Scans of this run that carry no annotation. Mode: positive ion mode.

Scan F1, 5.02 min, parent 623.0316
m=289.932 i=7
m=331.944 i=11
m=351.951 i=8
m=353.946 i=5
m=393.962 i=23
m=413.970 i=12
m=415.966 i=11
m=455.983 i=21
m=457.980 i=5
m=475.989 i=21
m=477.985 i=32
m=540.004 i=92
m=541.009 i=10
m=558.014 i=32
m=559.019 i=5
m=623.032 i=100

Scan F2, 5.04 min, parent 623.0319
m=269.924 i=6
m=289.931 i=5
m=290.914 i=4
m=331.943 i=9
m=351.950 i=8
m=353.945 i=5
m=373.956 i=4
m=393.965 i=20
m=395.960 i=4
m=413.971 i=13
m=415.966 i=11
m=455.984 i=18
m=457.976 i=5
m=475.990 i=20
m=477.985 i=31
m=540.003 i=86
m=541.007 i=10
m=558.016 i=21
m=623.031 i=100

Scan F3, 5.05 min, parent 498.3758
m=134.980 i=2
m=140.044 i=2
m=144.081 i=5
m=149.110 i=3
m=154.990 i=4
m=162.091 i=2
m=200.110 i=3
m=236.134 i=100
m=237.136 i=20
m=337.266 i=2
m=408.413 i=10
m=409.419 i=3
m=479.489 i=11
m=480.362 i=8
m=480.493 i=2
m=481.369 i=4
m=496.512 i=6
m=498.376 i=48

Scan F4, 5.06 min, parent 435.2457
m=69.038 i=3
m=70.046 i=3
m=81.041 i=7
m=93.040 i=5
m=95.057 i=17
m=98.956 i=38
m=105.042 i=9
m=107.059 i=5
m=109.076 i=10
m=111.055 i=4
m=121.074 i=4
m=123.090 i=6
m=133.077 i=4
m=135.094 i=9
m=137.108 i=6
m=147.093 i=10
m=149.111 i=4
m=154.989 i=58
m=155.990 i=4
m=161.110 i=12
m=173.004 i=15
m=175.129 i=8
m=177.144 i=4
m=189.145 i=5
m=246.211 i=6
m=263.223 i=30
m=337.264 i=100
m=338.264 i=22

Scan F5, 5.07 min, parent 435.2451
m=67.022 i=5
m=79.024 i=6
m=81.040 i=16
m=93.042 i=7
m=95.058 i=22
m=97.073 i=5
m=98.956 i=54
m=105.042 i=6
m=107.059 i=4
m=109.074 i=24
m=119.062 i=6
m=121.077 i=7
m=123.092 i=13
m=133.078 i=11
m=135.092 i=4
m=137.111 i=6
m=147.093 i=8
m=149.111 i=5
m=154.988 i=72
m=161.110 i=10
m=173.000 i=13
m=175.127 i=8
m=245.212 i=12
m=246.218 i=5
m=263.222 i=32
m=264.226 i=5
m=337.264 i=100
m=338.266 i=16

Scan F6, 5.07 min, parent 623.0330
m=289.933 i=5
m=331.942 i=7
m=351.950 i=6
m=353.948 i=4
m=393.962 i=17
m=395.958 i=4
m=413.970 i=9
m=415.968 i=9
m=455.983 i=15
m=457.980 i=6
m=475.989 i=17
m=477.986 i=31
m=540.004 i=78
m=541.004 i=7
m=558.014 i=24
m=623.031 i=100

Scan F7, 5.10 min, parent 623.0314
m=289.928 i=6
m=290.915 i=4
m=331.943 i=10
m=351.950 i=7
m=393.963 i=21
m=395.960 i=5
m=413.969 i=15
m=415.964 i=13
m=455.983 i=16
m=475.990 i=21
m=477.985 i=37
m=540.004 i=98
m=541.007 i=9
m=558.015 i=30
m=623.032 i=100

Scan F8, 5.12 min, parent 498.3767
m=95.054 i=3
m=122.083 i=2
m=144.078 i=10
m=154.986 i=2
m=162.092 i=3
m=236.133 i=100
m=237.092 i=2
m=237.138 i=8
m=238.136 i=4
m=337.261 i=4
m=407.404 i=3
m=408.414 i=5
m=409.412 i=3
m=479.487 i=6
m=480.277 i=2
m=480.367 i=16
m=481.369 i=4
m=482.367 i=2
m=496.522 i=8
m=498.373 i=79

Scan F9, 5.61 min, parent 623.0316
m=269.922 i=4
m=287.939 i=5
m=289.931 i=6
m=290.914 i=5
m=291.927 i=5
m=331.943 i=11
m=333.938 i=4
m=351.953 i=7
m=393.963 i=21
m=395.961 i=4
m=413.970 i=12
m=415.967 i=11
m=455.984 i=16
m=457.978 i=5
m=475.989 i=19
m=477.985 i=30
m=478.984 i=4
m=540.003 i=94
m=541.007 i=12
m=558.016 i=31
m=623.031 i=100

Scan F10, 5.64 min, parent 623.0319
m=269.922 i=4
m=289.930 i=7
m=291.926 i=4
m=331.944 i=8
m=351.950 i=8
m=353.945 i=5
m=373.957 i=4
m=393.964 i=19
m=413.970 i=12
m=415.967 i=12
m=455.981 i=21
m=457.981 i=6
m=475.988 i=20
m=477.986 i=42
m=478.981 i=4
m=540.003 i=90
m=541.010 i=12
m=558.015 i=30
m=559.017 i=5
m=623.032 i=100

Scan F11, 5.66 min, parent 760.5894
m=81.039 i=7
m=86.031 i=17
m=149.106 i=4
m=184.054 i=100
m=185.058 i=6
m=236.138 i=5
m=239.221 i=9
m=264.234 i=5
m=293.196 i=8
m=333.230 i=5
m=350.261 i=6
m=498.378 i=11
m=499.381 i=7
m=500.381 i=5
m=575.503 i=78
m=576.506 i=21
m=577.512 i=10
m=578.522 i=4
m=601.519 i=4
m=671.523 i=7
m=757.404 i=5
m=758.591 i=6

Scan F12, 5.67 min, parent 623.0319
m=289.930 i=6
m=331.943 i=13
m=333.941 i=4
m=351.952 i=10
m=353.947 i=5
m=393.964 i=24
m=413.973 i=13
m=415.965 i=12
m=455.983 i=17
m=457.978 i=7
m=475.989 i=20
m=477.985 i=35
m=478.983 i=4
m=540.004 i=92
m=541.009 i=9
m=558.015 i=31
m=623.032 i=100

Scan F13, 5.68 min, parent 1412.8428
m=184.056 i=7
m=282.263 i=4
m=664.631 i=5
m=666.640 i=100
m=667.644 i=67
m=668.647 i=13
m=926.688 i=5
m=927.684 i=4

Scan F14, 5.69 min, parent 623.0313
m=269.927 i=4
m=289.931 i=6
m=290.914 i=5
m=331.943 i=11
m=333.939 i=4
m=351.950 i=7
m=352.938 i=4
m=353.946 i=5
m=373.956 i=5
m=393.963 i=22
m=413.971 i=14
m=415.966 i=13
m=455.984 i=14
m=457.976 i=6
m=475.990 i=20
m=477.985 i=35
m=478.982 i=4
m=540.004 i=87
m=541.007 i=9
m=558.015 i=32
m=623.032 i=100

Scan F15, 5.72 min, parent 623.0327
m=287.934 i=4
m=289.930 i=7
m=331.946 i=9
m=351.951 i=10
m=353.947 i=5
m=373.956 i=5
m=393.965 i=22
m=395.958 i=4
m=413.969 i=13
m=415.965 i=11
m=455.982 i=15
m=457.979 i=5
m=475.990 i=22
m=477.985 i=32
m=478.983 i=4
m=540.004 i=87
m=541.004 i=10
m=558.016 i=26
m=623.032 i=100

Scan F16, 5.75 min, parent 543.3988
m=79.023 i=2
m=109.072 i=2
m=336.206 i=3
m=465.356 i=3
m=483.376 i=100
m=484.377 i=25
m=543.399 i=21

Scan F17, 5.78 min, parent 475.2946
m=170.989 i=5
m=176.008 i=7
m=184.961 i=10
m=249.037 i=7
m=251.032 i=100
m=252.038 i=25
m=307.098 i=98
m=308.103 i=11
m=343.216 i=7
m=363.165 i=74
m=364.165 i=23
m=406.392 i=7
m=419.234 i=14
m=473.324 i=11

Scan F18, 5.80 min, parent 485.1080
m=223.126 i=6
m=483.316 i=5
m=485.107 i=100

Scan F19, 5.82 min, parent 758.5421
m=86.030 i=9
m=107.056 i=4
m=149.109 i=6
m=184.053 i=100
m=185.055 i=8
m=236.133 i=7
m=337.265 i=5
m=431.263 i=5
m=437.191 i=5
m=498.375 i=13
m=500.389 i=8
m=575.502 i=67
m=576.506 i=43
m=577.523 i=4
m=579.090 i=4
m=599.514 i=5
m=616.541 i=4
m=629.476 i=6
m=671.546 i=4
m=672.524 i=5
m=673.533 i=6

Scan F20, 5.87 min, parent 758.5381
m=86.030 i=14
m=124.971 i=5
m=175.014 i=7
m=184.054 i=100
m=326.263 i=5
m=350.272 i=6
m=498.374 i=7
m=499.372 i=6
m=500.398 i=5
m=575.504 i=85
m=576.504 i=43
m=577.512 i=8
m=578.517 i=6
m=599.501 i=6
m=671.505 i=8

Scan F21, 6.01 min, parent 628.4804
m=162.092 i=5
m=211.077 i=4
m=236.133 i=31
m=237.136 i=5
m=267.109 i=4
m=372.237 i=6
m=390.244 i=33
m=391.246 i=5
m=456.360 i=6
m=457.372 i=4
m=474.373 i=39
m=475.377 i=10
m=625.029 i=8
m=628.477 i=100

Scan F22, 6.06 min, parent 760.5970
m=83.056 i=4
m=86.030 i=10
m=86.067 i=8
m=95.057 i=6
m=105.041 i=4
m=109.073 i=5
m=149.111 i=3
m=184.054 i=100
m=184.964 i=3
m=185.057 i=5
m=189.152 i=3
m=236.137 i=7
m=239.228 i=5
m=263.220 i=6
m=264.228 i=5
m=337.263 i=4
m=498.370 i=11
m=500.390 i=8
m=573.497 i=7
m=575.504 i=75
m=576.509 i=35
m=577.509 i=10
m=600.509 i=4
m=671.522 i=6
m=673.544 i=6
m=674.536 i=4
m=758.592 i=12
m=760.603 i=16

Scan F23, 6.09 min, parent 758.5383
m=86.032 i=7
m=97.072 i=3
m=175.126 i=3
m=184.054 i=100
m=236.135 i=3
m=245.206 i=3
m=263.221 i=5
m=313.262 i=5
m=337.270 i=4
m=350.255 i=3
m=441.764 i=4
m=498.374 i=8
m=500.398 i=4
m=575.503 i=77
m=576.505 i=41
m=577.512 i=7
m=578.518 i=5
m=599.505 i=7
m=601.532 i=3
m=621.489 i=4
m=671.529 i=9
m=673.542 i=8
m=674.555 i=3
m=686.527 i=3

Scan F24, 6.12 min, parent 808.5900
m=86.072 i=5
m=120.940 i=15
m=146.958 i=22
m=184.054 i=100
m=206.003 i=21
m=207.982 i=7
m=218.123 i=5
m=467.175 i=5
m=554.324 i=5
m=601.517 i=6
m=602.511 i=8
m=603.552 i=5
m=604.524 i=7
m=623.501 i=8
m=624.505 i=9
m=625.518 i=14
m=626.521 i=8
m=719.505 i=11
m=720.508 i=6
m=721.481 i=11
m=722.514 i=7
m=749.512 i=13
m=750.514 i=10
m=805.513 i=5
m=805.673 i=10
m=806.512 i=10
m=806.579 i=10
m=808.589 i=15

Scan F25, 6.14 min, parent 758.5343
m=86.031 i=14
m=95.055 i=5
m=98.960 i=3
m=109.072 i=5
m=121.078 i=4
m=133.079 i=4
m=134.976 i=3
m=138.075 i=3
m=155.086 i=4
m=184.054 i=100
m=185.061 i=5
m=239.220 i=3
m=326.257 i=4
m=337.259 i=4
m=350.259 i=4
m=393.227 i=6
m=446.340 i=4
m=498.376 i=6
m=502.409 i=5
m=573.490 i=4
m=575.501 i=64
m=576.508 i=30
m=577.515 i=8
m=599.505 i=9
m=671.519 i=8
m=672.528 i=4
m=673.536 i=4
m=674.545 i=4

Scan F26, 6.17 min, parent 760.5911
m=86.032 i=7
m=123.090 i=4
m=135.095 i=3
m=176.048 i=6
m=184.054 i=100
m=185.057 i=3
m=236.132 i=5
m=239.221 i=4
m=263.224 i=6
m=313.262 i=3
m=491.360 i=3
m=498.379 i=7
m=500.390 i=3
m=501.401 i=3
m=502.403 i=7
m=545.413 i=4
m=575.501 i=57
m=576.503 i=32
m=577.513 i=9
m=599.502 i=4
m=661.486 i=3
m=671.520 i=7
m=672.534 i=3
m=673.535 i=9
m=674.540 i=6
m=685.552 i=3
m=757.508 i=3
m=758.582 i=4

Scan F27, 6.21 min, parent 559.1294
m=132.963 i=1
m=153.106 i=2
m=176.051 i=2
m=223.045 i=1
m=226.024 i=1
m=286.998 i=2
m=299.052 i=1
m=497.395 i=33
m=498.396 i=13
m=499.392 i=3
m=557.414 i=9
m=559.129 i=100

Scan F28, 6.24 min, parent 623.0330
m=125.967 i=4
m=269.924 i=4
m=289.932 i=6
m=331.944 i=11
m=333.939 i=4
m=351.951 i=8
m=353.946 i=5
m=373.959 i=4
m=393.965 i=17
m=395.959 i=4
m=413.970 i=15
m=415.967 i=13
m=455.984 i=18
m=457.980 i=4
m=475.990 i=16
m=477.986 i=32
m=540.004 i=90
m=541.005 i=9
m=558.017 i=25
m=559.016 i=4
m=623.032 i=100

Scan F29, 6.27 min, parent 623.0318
m=269.922 i=4
m=287.937 i=4
m=289.931 i=7
m=329.946 i=4
m=331.943 i=8
m=351.951 i=6
m=353.947 i=5
m=393.963 i=17
m=413.969 i=12
m=415.968 i=9
m=455.981 i=14
m=457.977 i=5
m=475.990 i=17
m=477.986 i=32
m=478.983 i=4
m=540.003 i=83
m=541.004 i=11
m=558.016 i=30
m=623.032 i=100

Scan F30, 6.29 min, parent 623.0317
m=269.924 i=6
m=289.929 i=5
m=290.914 i=5
m=329.948 i=5
m=331.944 i=10
m=351.951 i=9
m=373.956 i=5
m=393.964 i=22
m=413.968 i=12
m=415.965 i=14
m=455.982 i=23
m=457.978 i=6
m=475.991 i=19
m=476.993 i=4
m=477.986 i=44
m=478.980 i=4
m=494.002 i=4
m=540.003 i=99
m=541.005 i=9
m=558.016 i=35
m=559.021 i=5
m=623.032 i=100

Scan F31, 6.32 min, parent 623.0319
m=289.931 i=6
m=291.925 i=4
m=331.944 i=10
m=351.951 i=7
m=373.958 i=5
m=393.962 i=20
m=395.960 i=5
m=413.968 i=10
m=415.966 i=10
m=455.984 i=17
m=457.981 i=5
m=475.989 i=21
m=477.986 i=33
m=540.005 i=85
m=541.009 i=11
m=558.017 i=28
m=623.032 i=100

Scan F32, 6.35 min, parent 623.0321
m=125.967 i=4
m=289.931 i=5
m=290.914 i=4
m=291.928 i=4
m=331.943 i=9
m=351.953 i=7
m=353.945 i=4
m=393.962 i=21
m=413.970 i=12
m=415.964 i=11
m=455.983 i=17
m=457.980 i=7
m=475.991 i=21
m=477.986 i=32
m=540.003 i=85
m=541.007 i=11
m=558.014 i=27
m=559.024 i=4
m=623.031 i=100

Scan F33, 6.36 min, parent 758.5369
m=85.070 i=4
m=86.030 i=15
m=95.056 i=7
m=123.092 i=5
m=184.054 i=100
m=185.056 i=9
m=207.087 i=4
m=239.227 i=7
m=263.221 i=9
m=313.266 i=5
m=326.263 i=4
m=337.261 i=8
m=437.202 i=4
m=500.396 i=4
m=574.498 i=4
m=575.503 i=77
m=576.505 i=33
m=577.504 i=8
m=597.491 i=15
m=598.499 i=5
m=599.504 i=39
m=600.498 i=11
m=601.509 i=8
m=671.525 i=14
m=672.523 i=6
m=673.536 i=11
m=674.537 i=9
m=686.578 i=7

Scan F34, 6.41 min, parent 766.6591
m=120.939 i=5
m=144.077 i=6
m=163.985 i=5
m=184.057 i=9
m=194.984 i=5
m=202.024 i=6
m=236.137 i=12
m=437.180 i=9
m=474.383 i=13
m=475.375 i=8
m=480.371 i=5
m=482.384 i=7
m=483.381 i=7
m=484.395 i=9
m=498.382 i=22
m=500.396 i=31
m=501.416 i=5
m=502.410 i=54
m=503.414 i=6
m=578.521 i=9
m=748.578 i=5
m=749.567 i=5
m=750.586 i=6
m=763.640 i=12
m=764.646 i=88
m=766.659 i=100

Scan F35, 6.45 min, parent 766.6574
m=147.094 i=5
m=155.083 i=7
m=161.072 i=5
m=184.056 i=12
m=236.131 i=12
m=298.918 i=5
m=375.232 i=5
m=437.184 i=8
m=474.376 i=6
m=475.371 i=5
m=482.372 i=6
m=483.382 i=6
m=484.396 i=9
m=485.398 i=6
m=498.387 i=10
m=499.374 i=7
m=500.390 i=10
m=501.388 i=14
m=502.408 i=47
m=503.413 i=10
m=555.382 i=8
m=635.463 i=5
m=669.474 i=8
m=750.584 i=5
m=763.631 i=16
m=764.537 i=5
m=764.640 i=98
m=766.659 i=100

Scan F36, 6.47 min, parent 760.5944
m=86.029 i=4
m=95.058 i=6
m=123.095 i=4
m=124.975 i=6
m=135.093 i=4
m=184.054 i=100
m=236.133 i=5
m=263.225 i=8
m=277.200 i=4
m=337.262 i=9
m=365.092 i=4
m=437.190 i=3
m=484.406 i=3
m=498.375 i=4
m=500.392 i=7
m=502.410 i=7
m=573.492 i=3
m=575.504 i=51
m=576.507 i=25
m=577.513 i=10
m=599.502 i=30
m=600.506 i=18
m=601.519 i=5
m=671.525 i=6
m=672.535 i=7
m=673.529 i=10
m=674.543 i=3
m=758.594 i=3

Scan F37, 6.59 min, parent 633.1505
m=99.017 i=1
m=176.017 i=1
m=223.048 i=2
m=225.045 i=2
m=236.132 i=2
m=269.167 i=1
m=284.997 i=1
m=286.996 i=1
m=299.061 i=1
m=301.048 i=1
m=349.154 i=1
m=355.061 i=2
m=356.060 i=1
m=357.055 i=4
m=358.058 i=1
m=359.026 i=1
m=373.089 i=1
m=474.372 i=1
m=499.374 i=1
m=633.151 i=100

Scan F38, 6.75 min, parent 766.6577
m=144.075 i=3
m=154.062 i=5
m=163.987 i=5
m=184.055 i=4
m=194.985 i=3
m=236.132 i=15
m=345.136 i=3
m=456.360 i=3
m=474.368 i=6
m=483.397 i=5
m=484.388 i=4
m=498.378 i=10
m=500.389 i=23
m=501.397 i=10
m=502.408 i=29
m=503.412 i=10
m=677.347 i=3
m=750.591 i=4
m=763.637 i=9
m=764.642 i=51
m=766.661 i=100

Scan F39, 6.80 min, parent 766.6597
m=95.059 i=4
m=144.078 i=6
m=163.989 i=5
m=176.045 i=5
m=236.134 i=19
m=237.134 i=4
m=306.220 i=3
m=329.145 i=4
m=411.195 i=3
m=437.187 i=4
m=472.357 i=4
m=474.373 i=9
m=480.371 i=3
m=482.382 i=8
m=484.397 i=11
m=498.307 i=3
m=498.377 i=7
m=500.388 i=14
m=501.398 i=6
m=502.407 i=38
m=503.408 i=13
m=510.409 i=4
m=750.591 i=6
m=763.415 i=3
m=763.626 i=6
m=764.580 i=5
m=764.642 i=61
m=766.662 i=100

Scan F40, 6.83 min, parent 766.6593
m=145.081 i=3
m=176.011 i=4
m=184.051 i=3
m=200.108 i=3
m=236.132 i=14
m=437.185 i=4
m=474.376 i=6
m=482.384 i=7
m=483.380 i=4
m=484.392 i=4
m=498.371 i=7
m=500.397 i=19
m=501.407 i=7
m=502.405 i=40
m=503.409 i=11
m=589.468 i=3
m=601.518 i=4
m=671.481 i=4
m=721.480 i=3
m=734.596 i=3
m=750.605 i=4
m=763.378 i=3
m=763.628 i=9
m=764.644 i=62
m=766.661 i=100

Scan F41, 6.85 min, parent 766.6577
m=85.070 i=3
m=133.062 i=3
m=144.079 i=4
m=163.986 i=3
m=184.052 i=4
m=184.870 i=4
m=191.984 i=3
m=194.981 i=3
m=236.134 i=13
m=313.267 i=4
m=437.187 i=4
m=472.364 i=4
m=474.375 i=12
m=480.361 i=4
m=482.385 i=3
m=484.406 i=4
m=498.373 i=6
m=499.382 i=3
m=500.394 i=21
m=501.396 i=8
m=502.407 i=41
m=503.410 i=15
m=671.487 i=4
m=763.626 i=8
m=764.639 i=62
m=766.662 i=100

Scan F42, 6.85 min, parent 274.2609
m=88.046 i=7
m=102.063 i=6
m=105.044 i=10
m=148.062 i=6
m=218.093 i=5
m=256.247 i=30
m=274.259 i=100

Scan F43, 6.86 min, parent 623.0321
m=269.924 i=5
m=289.931 i=7
m=331.942 i=10
m=351.950 i=8
m=353.944 i=4
m=393.963 i=20
m=395.960 i=5
m=413.968 i=13
m=415.964 i=12
m=455.980 i=17
m=457.979 i=7
m=475.990 i=18
m=477.986 i=35
m=540.003 i=87
m=541.009 i=7
m=558.015 i=25
m=559.018 i=4
m=623.031 i=100

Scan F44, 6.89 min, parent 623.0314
m=289.932 i=7
m=311.937 i=4
m=331.945 i=8
m=351.951 i=9
m=393.963 i=22
m=413.972 i=13
m=415.965 i=12
m=455.982 i=17
m=457.979 i=7
m=475.989 i=20
m=477.984 i=38
m=478.982 i=5
m=540.003 i=95
m=541.006 i=10
m=558.015 i=34
m=559.017 i=5
m=623.032 i=100

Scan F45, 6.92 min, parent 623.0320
m=269.921 i=6
m=287.934 i=4
m=289.932 i=8
m=290.915 i=5
m=331.941 i=11
m=351.951 i=8
m=353.946 i=5
m=393.964 i=19
m=413.970 i=10
m=415.965 i=12
m=455.983 i=17
m=457.980 i=4
m=475.990 i=24
m=477.984 i=38
m=478.983 i=4
m=540.004 i=98
m=541.005 i=10
m=558.016 i=31
m=623.031 i=100

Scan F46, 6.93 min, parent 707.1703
m=81.040 i=1
m=167.033 i=1
m=176.044 i=1
m=224.046 i=1
m=236.129 i=1
m=259.192 i=2
m=282.801 i=1
m=283.037 i=1
m=300.044 i=2
m=301.048 i=1
m=329.150 i=1
m=355.059 i=1
m=356.067 i=3
m=357.057 i=3
m=430.080 i=1
m=432.083 i=1
m=446.345 i=1
m=507.406 i=1
m=540.324 i=1
m=611.477 i=1
m=613.482 i=1
m=622.027 i=1
m=644.016 i=1
m=704.500 i=1
m=705.479 i=2
m=705.524 i=3
m=707.169 i=100

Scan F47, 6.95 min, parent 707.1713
m=83.059 i=1
m=109.073 i=2
m=132.078 i=1
m=149.026 i=1
m=176.046 i=1
m=184.055 i=1
m=223.053 i=1
m=225.044 i=1
m=226.056 i=1
m=284.998 i=1
m=286.997 i=1
m=299.045 i=2
m=301.049 i=1
m=337.262 i=1
m=355.056 i=1
m=356.062 i=1
m=357.063 i=3
m=359.020 i=1
m=360.020 i=1
m=361.017 i=1
m=372.090 i=1
m=373.083 i=2
m=446.352 i=1
m=551.323 i=1
m=607.398 i=2
m=704.492 i=1
m=705.494 i=2
m=707.172 i=100

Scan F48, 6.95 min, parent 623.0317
m=269.925 i=5
m=291.927 i=4
m=331.945 i=8
m=351.953 i=7
m=353.944 i=5
m=393.962 i=20
m=413.972 i=10
m=415.965 i=14
m=455.983 i=16
m=475.991 i=17
m=477.985 i=32
m=478.983 i=5
m=540.004 i=82
m=541.005 i=9
m=558.015 i=24
m=559.016 i=5
m=623.032 i=100

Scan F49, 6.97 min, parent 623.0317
m=125.967 i=4
m=269.924 i=6
m=289.930 i=5
m=290.916 i=4
m=331.946 i=12
m=333.940 i=5
m=351.950 i=7
m=391.971 i=4
m=393.964 i=19
m=395.961 i=4
m=413.973 i=11
m=415.966 i=10
m=455.982 i=14
m=457.977 i=5
m=475.991 i=22
m=477.986 i=38
m=540.004 i=96
m=541.010 i=8
m=558.015 i=33
m=623.032 i=100

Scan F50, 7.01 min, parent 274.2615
m=88.047 i=10
m=106.058 i=10
m=149.073 i=5
m=191.065 i=5
m=230.120 i=8
m=230.234 i=8
m=256.250 i=14
m=257.252 i=7
m=274.260 i=100

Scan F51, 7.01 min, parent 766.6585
m=135.091 i=4
m=163.989 i=6
m=184.054 i=8
m=191.158 i=4
m=236.134 i=29
m=263.218 i=4
m=437.184 i=5
m=457.222 i=4
m=474.374 i=9
m=475.385 i=5
m=482.380 i=6
m=484.400 i=7
m=498.374 i=9
m=500.393 i=31
m=501.400 i=10
m=502.409 i=29
m=503.411 i=22
m=504.421 i=4
m=602.551 i=4
m=605.562 i=5
m=623.489 i=4
m=750.589 i=7
m=763.422 i=4
m=763.528 i=6
m=763.588 i=7
m=763.631 i=6
m=764.642 i=67
m=766.659 i=100

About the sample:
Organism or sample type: Tricholoma focale
Acquired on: impact HD
Study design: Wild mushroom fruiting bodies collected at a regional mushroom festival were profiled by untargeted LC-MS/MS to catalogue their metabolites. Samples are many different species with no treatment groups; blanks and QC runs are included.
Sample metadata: material: mushroom fruiting body tissue; setting: wild collected, mushroom festival, rural; extract: methanol
Title: Mount Pisgah Mushrooms 2019 Samples
